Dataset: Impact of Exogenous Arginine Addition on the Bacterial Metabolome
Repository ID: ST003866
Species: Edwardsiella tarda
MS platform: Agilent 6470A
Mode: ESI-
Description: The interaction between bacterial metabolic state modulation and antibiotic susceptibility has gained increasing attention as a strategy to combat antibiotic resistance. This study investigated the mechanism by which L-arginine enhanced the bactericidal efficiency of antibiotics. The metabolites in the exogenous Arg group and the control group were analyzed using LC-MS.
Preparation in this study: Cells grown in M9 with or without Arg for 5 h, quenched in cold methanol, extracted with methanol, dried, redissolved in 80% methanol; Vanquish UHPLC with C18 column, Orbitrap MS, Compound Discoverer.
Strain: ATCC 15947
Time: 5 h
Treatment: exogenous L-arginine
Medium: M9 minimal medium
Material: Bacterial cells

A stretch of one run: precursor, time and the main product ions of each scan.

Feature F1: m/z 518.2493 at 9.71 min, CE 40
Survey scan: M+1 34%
{"peaks": [[59.0054, 0.201], [69.8879, 0.134], [78.9578, 0.345], [145.8139, 0.147], [152.9953, 0.239], [218.1195, 0.358], [218.1603, 0.556], [224.8520, 0.253], [253.2170, 1.000], [267.2330, 0.243], [450.2647, 0.463]]}

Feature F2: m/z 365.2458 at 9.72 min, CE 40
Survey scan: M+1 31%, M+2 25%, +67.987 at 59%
{"peaks": [[137.9069, 0.158], [159.0247, 0.150], [160.9751, 0.283], [166.9636, 0.156], [183.8398, 0.173], [218.8370, 0.234], [218.8585, 1.000], [218.8825, 0.521], [284.9943, 0.191], [324.2231, 0.178]]}

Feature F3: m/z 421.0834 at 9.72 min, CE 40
{"peaks": [[78.9578, 0.169], [110.9840, 0.061], [152.9947, 0.229], [167.0105, 0.070], [253.2171, 1.000]]}

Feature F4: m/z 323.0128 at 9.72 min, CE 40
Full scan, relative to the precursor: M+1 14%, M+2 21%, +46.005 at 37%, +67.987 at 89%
{"peaks": [[79.1078, 0.142], [177.0703, 0.145], [178.9909, 0.199], [218.7610, 1.000], [254.2210, 0.352], [302.9870, 0.240]]}

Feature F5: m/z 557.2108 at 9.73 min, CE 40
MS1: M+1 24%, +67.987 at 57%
{"peaks": [[73.9759, 0.078], [78.9578, 0.303], [96.9883, 0.064], [148.9558, 0.103], [152.9942, 0.239], [217.9065, 0.072], [217.9460, 0.267], [217.9891, 0.084], [218.8392, 0.204], [218.8622, 0.449], [218.8850, 0.081], [218.8892, 0.080], [253.2173, 1.000], [284.9308, 0.090], [407.4272, 0.083], [421.2351, 0.682], [427.8393, 0.073], [489.2188, 0.399]]}

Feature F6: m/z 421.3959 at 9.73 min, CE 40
{"peaks": [[78.9578, 0.169], [110.9840, 0.060], [152.9948, 0.219], [167.0105, 0.078], [253.2173, 1.000], [254.2207, 0.060]]}

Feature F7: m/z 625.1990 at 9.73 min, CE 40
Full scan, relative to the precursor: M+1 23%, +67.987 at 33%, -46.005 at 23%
{"peaks": [[77.8739, 0.123], [112.9843, 0.165], [115.8941, 0.129], [115.9119, 0.108], [125.8923, 0.135], [253.2180, 1.000], [284.9270, 0.131], [421.2369, 0.546], [489.2166, 0.208]]}

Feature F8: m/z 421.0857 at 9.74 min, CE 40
{"peaks": [[78.9578, 0.146], [110.9840, 0.064], [152.9949, 0.200], [167.0106, 0.069], [253.2174, 1.000]]}

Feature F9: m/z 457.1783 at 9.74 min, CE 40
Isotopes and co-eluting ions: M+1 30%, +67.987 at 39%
{"peaks": [[112.9847, 0.900], [147.1199, 0.389], [236.8344, 0.352], [253.2186, 1.000], [321.2060, 0.929], [404.1515, 0.314]]}

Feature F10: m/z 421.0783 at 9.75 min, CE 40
{"peaks": [[78.9578, 0.154], [110.9840, 0.062], [152.9948, 0.183], [167.0104, 0.072], [253.2172, 1.000]]}

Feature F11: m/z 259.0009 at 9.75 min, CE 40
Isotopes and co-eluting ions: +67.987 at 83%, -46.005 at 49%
{"peaks": [[69.0012, 0.253], [102.9474, 0.429], [121.0550, 0.303], [146.9371, 0.333], [154.9921, 0.372], [174.9975, 0.581], [190.9928, 0.411], [191.0119, 0.264], [192.9878, 0.446], [220.1128, 1.000], [220.1402, 0.558], [238.9929, 0.644], [254.7404, 0.253]]}

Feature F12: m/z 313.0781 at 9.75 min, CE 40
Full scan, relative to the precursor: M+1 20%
{"peaks": [[74.9895, 0.294], [91.0208, 1.000], [93.0004, 0.144], [219.1966, 0.946], [237.1052, 0.122], [252.9891, 0.182], [272.9932, 0.215]]}

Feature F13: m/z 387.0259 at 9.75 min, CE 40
{"peaks": [[56.0573, 0.428], [112.9844, 1.000], [114.9887, 0.441], [182.0177, 0.436], [219.1507, 0.578], [219.1932, 0.703], [224.8420, 0.665], [224.8636, 0.548], [243.0054, 0.428], [326.8196, 0.464]]}

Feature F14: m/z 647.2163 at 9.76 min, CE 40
{"peaks": [[58.9373, 0.161], [78.9578, 1.000], [81.0972, 0.142], [92.9794, 0.137], [102.9558, 0.454], [110.9745, 0.401], [152.9945, 0.388], [169.8450, 0.148], [238.9333, 0.152], [267.2329, 0.342], [268.2350, 0.233], [306.9200, 0.289], [307.9996, 0.611], [351.9898, 0.406]]}

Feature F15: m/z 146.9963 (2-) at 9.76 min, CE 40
{"peaks": [[55.9976, 0.184], [57.8678, 0.193], [68.4180, 0.164], [80.8122, 0.189], [117.9174, 0.262], [185.2375, 0.158], [218.1781, 0.920], [218.2048, 1.000], [289.0973, 0.177]]}

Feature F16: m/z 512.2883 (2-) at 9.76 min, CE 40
{"peaks": [[71.4154, 0.067], [72.2837, 0.074], [73.8838, 0.061], [78.9578, 0.178], [95.1275, 0.061], [127.7144, 0.070], [141.6812, 0.066], [152.9944, 0.345], [217.7906, 0.314], [217.8172, 0.653], [253.2157, 0.099], [267.2326, 1.000], [267.2619, 0.123], [303.4561, 0.084], [436.2673, 0.073], [512.2883, 0.240]]}

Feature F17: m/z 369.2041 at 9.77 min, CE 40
{"peaks": [[164.9261, 0.102], [301.2170, 1.000], [369.2038, 0.493]]}

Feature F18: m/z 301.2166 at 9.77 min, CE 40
{"peaks": [[99.9770, 0.030], [136.9324, 0.052], [164.9251, 0.050], [240.9894, 0.068], [254.2433, 0.032], [260.9975, 0.064], [301.2166, 1.000]]}

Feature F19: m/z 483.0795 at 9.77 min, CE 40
{"peaks": [[78.9578, 0.053], [152.9948, 0.124], [255.2329, 1.000]]}

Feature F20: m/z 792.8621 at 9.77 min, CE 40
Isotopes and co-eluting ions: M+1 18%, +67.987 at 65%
{"peaks": [[62.0765, 0.105], [66.0996, 0.108], [109.8479, 0.104], [112.9844, 1.000], [218.8316, 0.190], [218.8549, 0.692], [218.8769, 0.161], [246.9849, 0.104], [248.9603, 0.275], [316.9479, 0.382], [323.0754, 0.106], [384.9341, 0.147]]}

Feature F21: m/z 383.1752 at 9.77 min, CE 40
{"peaks": [[51.0506, 0.091], [83.9884, 0.078], [110.9742, 0.281], [160.9761, 0.130], [218.1503, 1.000], [218.9865, 0.122], [322.9958, 0.105], [353.1613, 0.103], [383.1761, 0.756]]}

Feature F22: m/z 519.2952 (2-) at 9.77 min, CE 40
{"peaks": [[78.9578, 0.515], [152.9950, 0.583], [174.9558, 0.186], [178.9630, 0.262], [218.1185, 0.461], [218.1586, 0.426], [224.8430, 0.210], [224.8660, 0.251], [253.2171, 0.352], [254.2212, 0.245], [267.2320, 1.000], [281.2473, 0.190], [377.7687, 0.183], [383.1773, 0.266], [385.4065, 0.188], [452.2812, 0.503], [519.3016, 0.500], [701.3217, 0.192]]}

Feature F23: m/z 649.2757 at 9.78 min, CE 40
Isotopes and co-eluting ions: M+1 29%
{"peaks": [[71.9076, 0.091], [78.9578, 1.000], [88.9197, 0.080], [96.9689, 0.103], [104.9526, 0.087], [112.9843, 0.101], [152.9947, 0.696], [171.0057, 0.389], [215.8849, 0.107], [217.9142, 0.579], [217.9414, 0.467], [559.5739, 0.091], [649.2802, 0.387]]}

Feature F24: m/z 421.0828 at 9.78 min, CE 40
{"peaks": [[78.9579, 0.206], [110.9841, 0.056], [152.9949, 0.243], [167.0105, 0.076], [253.2173, 1.000]]}

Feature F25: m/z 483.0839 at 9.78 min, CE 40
{"peaks": [[78.9578, 0.058], [152.9948, 0.118], [255.2331, 1.000]]}

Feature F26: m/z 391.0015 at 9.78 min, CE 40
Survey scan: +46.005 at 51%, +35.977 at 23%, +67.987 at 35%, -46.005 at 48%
{"peaks": [[82.0088, 0.214], [219.1578, 1.000], [219.1849, 0.726]]}

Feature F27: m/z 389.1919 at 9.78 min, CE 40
{"peaks": [[52.0027, 0.118], [112.9841, 0.168], [130.9137, 0.148], [152.9943, 0.196], [219.1296, 0.155], [219.1748, 0.306], [224.8601, 0.211], [253.2177, 1.000], [321.2040, 0.365], [349.6569, 0.165]]}

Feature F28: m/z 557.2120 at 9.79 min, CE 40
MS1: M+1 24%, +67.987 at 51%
{"peaks": [[70.1029, 0.068], [78.9580, 0.254], [148.9566, 0.199], [152.9950, 0.399], [167.0111, 0.153], [178.1246, 0.075], [217.9176, 0.123], [217.9672, 0.136], [218.7890, 0.093], [218.8352, 0.128], [218.8576, 0.544], [218.8809, 0.146], [253.2167, 1.000], [421.2352, 0.617], [489.2217, 0.214], [524.4427, 0.092]]}

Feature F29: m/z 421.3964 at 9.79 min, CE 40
{"peaks": [[78.9579, 0.252], [110.9841, 0.056], [152.9949, 0.333], [167.0104, 0.074], [253.2174, 1.000], [254.2207, 0.063]]}

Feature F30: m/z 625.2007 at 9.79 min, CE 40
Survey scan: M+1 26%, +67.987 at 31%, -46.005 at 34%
{"peaks": [[78.9578, 0.210], [86.9168, 0.170], [112.9837, 0.264], [117.9636, 0.169], [125.0710, 0.180], [125.0816, 0.169], [148.9563, 0.280], [152.9950, 0.295], [167.0101, 0.238], [253.2166, 1.000], [352.9207, 0.185], [403.1309, 0.173], [421.2396, 0.392], [457.8295, 0.184], [489.2248, 0.407]]}

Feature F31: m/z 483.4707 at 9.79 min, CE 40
{"peaks": [[78.9578, 0.053], [152.9948, 0.125], [255.2332, 1.000]]}

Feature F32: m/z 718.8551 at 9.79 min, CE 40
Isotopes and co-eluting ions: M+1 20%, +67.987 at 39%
{"peaks": [[73.8819, 0.111], [111.1360, 0.149], [146.9599, 0.329], [174.9555, 1.000], [224.8630, 0.192], [242.9446, 0.246], [289.7839, 0.115], [310.9316, 0.281], [378.9178, 0.340]]}

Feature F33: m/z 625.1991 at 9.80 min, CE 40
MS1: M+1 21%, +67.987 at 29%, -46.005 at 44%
{"peaks": [[78.9580, 0.211], [148.9559, 0.272], [215.2213, 0.149], [216.9425, 0.241], [253.2169, 1.000], [284.9308, 0.156], [421.2371, 0.498]]}

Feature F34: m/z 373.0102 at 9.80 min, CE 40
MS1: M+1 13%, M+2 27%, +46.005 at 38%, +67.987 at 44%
{"peaks": [[56.8050, 0.151], [65.5514, 0.144], [79.2975, 0.149], [108.5380, 0.181], [165.3035, 0.230], [181.0079, 0.159], [189.7385, 0.159], [217.6612, 0.959], [217.6882, 1.000], [228.9891, 0.265], [275.2350, 0.171]]}

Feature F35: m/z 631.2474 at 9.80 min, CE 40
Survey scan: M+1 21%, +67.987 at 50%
{"peaks": [[78.9579, 0.274], [112.9844, 0.365], [142.1734, 0.156], [152.9944, 0.366], [222.9615, 0.175], [267.2331, 1.000], [290.9489, 0.494], [420.9781, 0.161], [495.2747, 0.690]]}

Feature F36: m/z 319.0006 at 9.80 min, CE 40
{"peaks": [[64.9511, 0.273], [112.9843, 1.000], [114.9886, 0.636], [194.9883, 0.314], [202.9706, 0.259], [219.9931, 0.292], [220.0359, 0.498], [224.8564, 0.448], [278.9882, 0.413], [289.7854, 0.286], [298.9906, 0.285], [318.9998, 0.326]]}

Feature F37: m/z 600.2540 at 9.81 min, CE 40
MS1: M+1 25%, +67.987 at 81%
{"peaks": [[61.9871, 0.512], [68.0718, 0.139], [78.9577, 0.307], [152.9940, 0.185], [218.7642, 1.000], [235.9933, 0.180], [267.2332, 0.920], [374.6608, 0.141], [393.3776, 0.164], [464.2790, 0.673], [532.2610, 0.243]]}

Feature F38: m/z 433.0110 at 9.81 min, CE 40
{"peaks": [[55.5014, 0.091], [56.5564, 0.088], [60.4128, 0.085], [101.2281, 0.091], [103.2867, 0.105], [172.2412, 0.089], [183.6806, 0.105], [217.9337, 1.000], [303.4552, 0.160], [367.5681, 0.103], [369.3519, 0.098]]}

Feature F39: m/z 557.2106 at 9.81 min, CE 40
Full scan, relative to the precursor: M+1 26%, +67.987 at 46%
{"peaks": [[67.9443, 0.095], [78.9578, 0.377], [83.0639, 0.093], [103.1219, 0.080], [110.9843, 0.152], [148.9557, 0.115], [152.9948, 0.715], [217.9304, 0.308], [217.9829, 0.132], [218.8397, 0.281], [218.8636, 0.660], [253.2170, 1.000], [352.9145, 0.103], [421.2359, 0.754], [489.2232, 0.414]]}

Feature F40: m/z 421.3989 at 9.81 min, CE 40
{"peaks": [[78.9578, 0.410], [110.9840, 0.055], [152.9949, 0.624], [167.0105, 0.074], [253.2172, 1.000], [254.2206, 0.052]]}

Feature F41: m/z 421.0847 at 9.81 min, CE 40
{"peaks": [[78.9578, 0.423], [110.9840, 0.060], [152.9949, 0.625], [167.0105, 0.074], [253.2172, 1.000]]}

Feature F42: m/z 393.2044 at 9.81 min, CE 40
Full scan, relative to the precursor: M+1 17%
{"peaks": [[219.0487, 1.000], [225.1852, 0.997], [393.2071, 0.329]]}

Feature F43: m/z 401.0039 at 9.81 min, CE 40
{"peaks": [[112.9846, 0.723], [120.0296, 0.429], [166.1504, 0.495], [205.1633, 0.436], [219.0433, 1.000], [224.8470, 0.441], [224.8680, 0.778], [303.8110, 0.458], [326.3674, 0.473], [340.9835, 0.646], [360.9941, 0.790]]}

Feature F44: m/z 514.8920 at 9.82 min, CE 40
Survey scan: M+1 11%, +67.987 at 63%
{"peaks": [[66.0331, 0.046], [87.0737, 0.061], [98.9664, 0.041], [146.9601, 0.369], [152.9948, 0.051], [172.9503, 0.053], [174.9552, 1.000], [242.9431, 0.397], [253.2190, 0.068], [310.9310, 0.146], [428.9747, 0.068]]}

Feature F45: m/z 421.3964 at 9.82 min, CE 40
{"peaks": [[78.9578, 0.575], [96.9683, 0.043], [110.9840, 0.062], [152.9949, 0.833], [167.0104, 0.069], [253.2171, 1.000], [254.2207, 0.056]]}

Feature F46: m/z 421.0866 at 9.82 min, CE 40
{"peaks": [[78.9578, 0.561], [110.9840, 0.058], [152.9949, 0.853], [167.0104, 0.073], [217.8873, 0.041], [253.2171, 1.000]]}

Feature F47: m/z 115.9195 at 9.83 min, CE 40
{"peaks": [[99.9246, 0.311], [100.9249, 0.016], [115.9196, 1.000]]}

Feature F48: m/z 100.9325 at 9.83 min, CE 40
{"peaks": [[83.9294, 0.008], [85.9996, 0.033], [91.9346, 0.007], [100.9323, 1.000]]}

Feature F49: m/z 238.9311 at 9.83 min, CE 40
{"peaks": [[74.9897, 0.050], [91.0207, 0.086], [102.9555, 0.471], [218.8065, 0.363], [223.0278, 1.000]]}

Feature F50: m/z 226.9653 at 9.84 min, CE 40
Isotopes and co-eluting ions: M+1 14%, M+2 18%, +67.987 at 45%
{"peaks": [[70.9976, 0.060], [86.9926, 0.074], [92.9946, 0.050], [102.9874, 0.123], [114.9872, 0.188], [130.9823, 0.895], [152.9949, 0.063], [158.9776, 1.000], [162.9978, 0.047], [178.9902, 0.046]]}

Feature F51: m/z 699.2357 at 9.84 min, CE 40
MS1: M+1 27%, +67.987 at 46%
{"peaks": [[78.9578, 0.166], [96.9686, 0.074], [99.8750, 0.079], [112.9842, 0.117], [152.9947, 0.424], [227.0319, 0.103], [267.2328, 1.000], [290.9498, 0.103], [310.9523, 0.139], [495.2742, 0.757]]}

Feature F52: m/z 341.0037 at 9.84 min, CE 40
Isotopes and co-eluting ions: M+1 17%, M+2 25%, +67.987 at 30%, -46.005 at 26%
{"peaks": [[95.8854, 0.489], [111.0718, 0.508], [185.0079, 0.953], [210.2147, 0.487], [216.9888, 1.000], [219.7662, 0.542], [224.8434, 0.518], [236.9949, 0.597]]}

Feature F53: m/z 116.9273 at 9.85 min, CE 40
{"peaks": [[99.9245, 0.190], [100.9247, 0.039], [116.9276, 1.000]]}

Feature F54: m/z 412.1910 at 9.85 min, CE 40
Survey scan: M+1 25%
{"peaks": [[99.9245, 1.000], [115.9194, 0.115], [142.0685, 0.075], [155.9514, 0.355], [217.8633, 0.833], [255.2330, 0.119], [276.9052, 0.069], [412.1900, 0.787]]}

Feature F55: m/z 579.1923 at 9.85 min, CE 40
{"peaks": [[78.9578, 0.632], [96.9685, 0.072], [102.9555, 0.295], [112.9843, 0.183], [152.9948, 1.000], [174.9780, 0.063], [217.7771, 0.666], [217.8029, 0.124], [220.9824, 0.194], [238.9324, 0.122], [257.7836, 0.056], [261.8473, 0.060], [267.2332, 0.227], [268.2388, 0.065], [306.9186, 0.121], [310.9536, 0.071], [328.9976, 0.083], [443.2253, 0.087]]}

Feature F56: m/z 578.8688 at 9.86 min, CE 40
{"peaks": [[78.9578, 0.519], [96.9680, 0.047], [102.9554, 0.153], [112.9846, 0.043], [152.9948, 1.000], [217.8496, 0.161], [220.9827, 0.059], [238.9315, 0.057], [267.2332, 0.343], [306.9165, 0.062], [443.2174, 0.055], [464.2814, 0.044]]}

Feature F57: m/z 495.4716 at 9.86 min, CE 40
{"peaks": [[78.9578, 0.120], [152.9949, 0.271], [267.2332, 1.000], [268.2367, 0.058]]}

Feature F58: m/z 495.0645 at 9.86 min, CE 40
{"peaks": [[78.9578, 0.106], [152.9948, 0.258], [267.2330, 1.000]]}

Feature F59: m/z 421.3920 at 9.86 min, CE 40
{"peaks": [[78.9579, 0.641], [96.9683, 0.050], [110.9840, 0.043], [152.9949, 1.000], [167.0107, 0.052], [253.2171, 0.681]]}

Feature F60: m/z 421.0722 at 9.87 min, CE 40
{"peaks": [[78.9578, 0.640], [96.9684, 0.046], [152.9949, 1.000], [167.0104, 0.050], [253.2170, 0.690]]}

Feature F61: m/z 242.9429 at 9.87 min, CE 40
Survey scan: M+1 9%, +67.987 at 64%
{"peaks": [[118.9649, 0.187], [146.9601, 0.789], [174.9552, 1.000]]}

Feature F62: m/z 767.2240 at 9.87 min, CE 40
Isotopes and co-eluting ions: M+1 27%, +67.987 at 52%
{"peaks": [[78.9579, 0.156], [112.9850, 0.080], [152.9950, 0.237], [227.2402, 0.069], [267.2328, 1.000], [304.1857, 0.065], [310.9548, 0.162], [378.9398, 0.117], [495.2736, 0.542], [563.2582, 0.172]]}

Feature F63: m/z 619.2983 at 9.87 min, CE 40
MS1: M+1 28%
{"peaks": [[69.0204, 0.061], [76.0058, 0.075], [78.9578, 0.671], [96.9683, 0.092], [102.9740, 0.066], [152.9947, 1.000], [421.2348, 0.478], [524.4915, 0.070], [600.4865, 0.066], [619.3068, 0.126]]}

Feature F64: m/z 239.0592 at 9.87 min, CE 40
{"peaks": [[74.9895, 0.059], [91.0210, 0.054], [102.9557, 0.321], [112.9845, 0.064], [195.1378, 0.041], [218.7804, 0.258], [223.0278, 1.000]]}

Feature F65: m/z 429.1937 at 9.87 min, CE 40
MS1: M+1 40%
{"peaks": [[100.9324, 0.160], [115.9195, 1.000], [116.9276, 0.067], [152.9953, 0.044], [172.9547, 0.043], [218.7508, 0.052], [218.7895, 0.130], [302.7471, 0.042], [429.1969, 0.120]]}

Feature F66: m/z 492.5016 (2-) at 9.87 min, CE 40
{"peaks": [[295.2645, 1.000], [296.2671, 0.049]]}

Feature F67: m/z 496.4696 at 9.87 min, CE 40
{"peaks": [[78.9578, 0.193], [152.9948, 0.329], [153.9981, 0.049], [267.2329, 0.392], [268.2365, 1.000]]}

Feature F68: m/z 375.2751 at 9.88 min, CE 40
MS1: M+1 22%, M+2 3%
{"peaks": [[53.3705, 0.191], [63.3438, 0.198], [64.6184, 0.185], [102.9554, 0.413], [186.5596, 0.185], [221.3073, 1.000], [236.5146, 0.199]]}

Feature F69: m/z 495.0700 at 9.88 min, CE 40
{"peaks": [[78.9578, 0.222], [152.9948, 0.337], [227.0317, 0.043], [267.2328, 1.000]]}

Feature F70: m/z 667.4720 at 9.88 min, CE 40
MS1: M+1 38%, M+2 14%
{"peaks": [[100.9323, 0.260], [115.9195, 1.000], [116.9280, 0.041], [130.9429, 0.486]]}

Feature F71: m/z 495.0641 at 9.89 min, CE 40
{"peaks": [[78.9578, 0.118], [152.9948, 0.279], [267.2331, 1.000]]}

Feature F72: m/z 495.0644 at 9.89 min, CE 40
{"peaks": [[78.9579, 0.253], [152.9949, 0.405], [227.0324, 0.047], [267.2332, 1.000], [268.2365, 0.497]]}

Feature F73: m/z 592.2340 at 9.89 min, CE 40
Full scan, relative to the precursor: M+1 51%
{"peaks": [[78.9578, 0.966], [96.9688, 0.091], [99.9248, 0.100], [114.9475, 0.079], [115.9186, 0.083], [141.9589, 0.105], [152.9950, 0.982], [178.8841, 0.145], [179.8904, 0.146], [180.8993, 0.092], [196.8941, 0.179], [235.9192, 0.117], [267.2332, 1.000], [279.2320, 0.186], [292.0605, 0.089], [295.2649, 0.110], [556.2158, 0.100], [592.2316, 0.464]]}

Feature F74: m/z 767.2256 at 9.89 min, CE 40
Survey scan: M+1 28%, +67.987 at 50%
{"peaks": [[70.0695, 0.061], [78.9577, 0.137], [112.9845, 0.121], [152.9949, 0.230], [174.9769, 0.080], [205.9651, 0.058], [217.9557, 0.782], [227.0329, 0.121], [267.2335, 1.000], [268.7008, 0.070], [283.9332, 0.066], [310.9539, 0.113], [429.0031, 0.074], [495.2720, 0.625], [563.2556, 0.075], [564.4697, 0.079], [605.6668, 0.072]]}
